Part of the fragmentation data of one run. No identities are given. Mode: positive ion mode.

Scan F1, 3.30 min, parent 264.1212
strong (>30%): 132.0760 264.1184
medium (5-30%): 116.0272 133.0829 135.1172 200.9790 203.0516 205.0553 224.0252 229.9759 245.0884 246.1057 262.1144
weak (<5%): 98.9796 113.0684 130.0488 144.9819 185.0603 227.0704 230.0733

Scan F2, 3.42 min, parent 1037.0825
strong (>30%): 116.0708 922.0184
medium (5-30%): 117.0736 132.0801 260.0620 263.1488 449.0872 508.9900 584.1493 866.0087 919.8989 921.9977 923.0131

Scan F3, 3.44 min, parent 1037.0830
strong (>30%): 116.0698 922.0096 922.0182
medium (5-30%): 116.1013 117.0754 243.0371 349.7762 487.0321 774.9792 810.5266 922.9946 943.9578 988.9940

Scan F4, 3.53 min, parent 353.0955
strong (>30%): 137.0211 138.0821 140.0216 143.0150 146.0245 158.0181 161.0291 169.0247 170.9976 182.0344 182.9971 191.0353 201.0046 209.0517 219.0531 226.9569 257.9724 261.0223 263.0553 272.0704 281.0727 314.9745

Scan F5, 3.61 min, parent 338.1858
strong (>30%): 338.1840
medium (5-30%): 118.0684 127.0310 128.0909 130.0968 136.0478 136.0748 136.0995 148.0441 158.0832 168.0653 175.1170 189.0068 204.0862 206.0579 208.8792 237.0370 249.1843 262.0404 265.0290 298.0394 336.4093

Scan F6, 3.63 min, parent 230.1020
strong (>30%): 110.0718 116.0666 127.0323 127.0872 142.0839 156.0765 173.0927 182.0960 185.1114 186.1071 228.1009 230.0997
medium (5-30%): 102.8694 111.0963 118.0857 125.0703 143.0241 155.0814 156.0251 171.0831 187.1059 196.0563

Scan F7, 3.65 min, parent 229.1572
strong (>30%): 229.1548
medium (5-30%): 102.0203 110.0744 116.0653 126.0270 127.0322 127.0898 128.0334 140.9611 142.0896 155.0799 156.0803 170.0987 173.0907 182.0943 186.1064 187.1104 193.9587 196.0607 213.0919 221.0240 227.0607

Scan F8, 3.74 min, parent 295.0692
strong (>30%): 159.0291
medium (5-30%): 110.0688 136.0783 137.0441 160.0260 160.0632 174.9958 198.9885 210.0676 224.9620 237.1396 261.0116
weak (<5%): 50.0200 141.1066 155.1225 156.0102 158.9892 177.0766 191.9261 237.9653 252.9880 289.0158

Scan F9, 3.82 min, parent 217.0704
strong (>30%): 137.0460
medium (5-30%): 91.0600 96.1140 104.9554 110.0289 119.0323 122.0700 136.0754 136.9279 138.0506 138.9710 150.9739 154.9502 159.9933 163.9726 166.9373 166.9964 168.9735 180.9742 196.9893 202.9820 214.9361

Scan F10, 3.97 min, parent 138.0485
strong (>30%): 94.0412 110.0345 115.9712 115.9989 118.9202 119.0358 120.0185 124.9767 133.9811 134.9417 134.9786 138.0493

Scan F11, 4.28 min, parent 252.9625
strong (>30%): 198.9286 216.9393 234.9525
medium (5-30%): 137.0439 164.9698 182.9388 192.9744 199.9295 208.9168 211.9662 212.9216 214.9185 214.9706 216.0362 217.9409 218.9365 230.9453 235.9182 235.9441 236.9448 237.9518 249.9131

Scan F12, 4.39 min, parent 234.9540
strong (>30%): 198.9297 216.9394 234.9517
medium (5-30%): 136.9979 146.9204 153.9239 156.9752 158.9259 159.0228 161.9636 163.9686 169.9487 191.9408 192.9411 192.9687 194.9040 199.9322 204.9254 212.9202 213.9408 219.9583 230.9296

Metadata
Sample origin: Homo sapiens
Acquired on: maXis
Study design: Metabolomics of human cystic fibrosis lung tissue samples analysed by mass spectrometry.
This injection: material: lung tissue; method: maXis instrument; clinical group: cystic fibrosis
Title: CysticFibrosis LungTissue
Accession: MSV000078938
